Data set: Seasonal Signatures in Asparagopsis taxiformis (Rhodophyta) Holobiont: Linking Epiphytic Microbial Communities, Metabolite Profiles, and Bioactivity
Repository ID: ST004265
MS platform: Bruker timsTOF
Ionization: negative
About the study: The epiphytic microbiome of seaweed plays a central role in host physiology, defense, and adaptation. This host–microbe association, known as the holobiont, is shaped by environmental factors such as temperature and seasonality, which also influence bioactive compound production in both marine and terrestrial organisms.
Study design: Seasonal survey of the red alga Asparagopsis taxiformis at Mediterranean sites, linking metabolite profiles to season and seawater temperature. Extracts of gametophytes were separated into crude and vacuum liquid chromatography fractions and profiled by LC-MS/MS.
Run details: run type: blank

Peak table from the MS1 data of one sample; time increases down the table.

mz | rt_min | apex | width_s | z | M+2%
727.5357 | 10.40 | 5.0e3 | 21 | 1 | -
654.3027 | 10.46 | 5.2e4 | 9 | 1 | -
835.5576 | 10.46 | 1.7e4 | 19 | 1 | -
165.0410 | 10.46 | 1.5e4 | 7 | - | -
821.5420 | 10.46 | 9.7e3 | 19 | 1 | -
313.0792 | 10.46 | 7.3e3 | 7 | - | -
239.0602 | 10.46 | 7.0e3 | 7 | - | -
387.0972 | 10.46 | 5.8e3 | 7 | - | -
811.5129 | 10.46 | 5.5e3 | 15 | 1 | -
943.4987 | 10.46 | 3.4e3 | 17 | - | -
597.4289 | 10.46 | 3.4e3 | 30 | 1 | -
367.2623 | 10.46 | 2.1e3 | 95 | - | -
484.3059 | 10.49 | 3.4e4 | 9 | 1 | -
863.5885 | 10.49 | 8.3e3 | 19 | 1 | 21
705.4735 | 10.49 | 4.3e3 | 36 | 1 | -
297.2798 | 10.49 | 4.1e3 | 23 | - | -
359.0156 | 10.49 | 2.9e3 | 11 | - | -
755.5270 | 10.49 | 2.5e3 | 65 | - | -
675.5188 | 10.49 | 2.3e3 | 37 | - | -
511.2601 | 10.49 | 2.2e3 | 118 | - | -
174.0774 | 10.49 | 2.1e3 | 24 | - | -
199.1705 | 10.49 | 2.1e3 | 99 | - | -
842.4839 | 10.49 | 1.7e3 | 15 | - | -
704.2991 | 10.52 | 6.3e5 | 19 | 1 | 5
509.3620 | 10.52 | 1.9e5 | 61 | 1 | 43
694.2705 | 10.52 | 1.3e5 | 15 | 1 | 34
423.0275 | 10.52 | 6.7e4 | 19 | 1 | -
587.3395 | 10.52 | 6.0e4 | 64 | 1 | 47
598.2751 | 10.52 | 1.7e4 | 17 | 1 | -
409.0118 | 10.52 | 1.6e4 | 19 | 1 | -
611.3296 | 10.52 | 1.1e4 | 59 | - | -
569.3289 | 10.52 | 7.9e3 | 19 | 1 | 50
719.4889 | 10.52 | 7.6e3 | 54 | 1 | -
578.2691 | 10.52 | 7.0e3 | 19 | 1 | -
821.6453 | 10.52 | 6.1e3 | 22 | 1 | 63
705.5822 | 10.52 | 5.6e3 | 58 | 1 | 43
849.5723 | 10.52 | 5.0e3 | 19 | 1 | -
588.4999 | 10.52 | 4.2e3 | 45 | 1 | -
804.4998 | 10.52 | 3.1e3 | 30 | 1 | -
839.5442 | 10.52 | 3.0e3 | 21 | 1 | 46
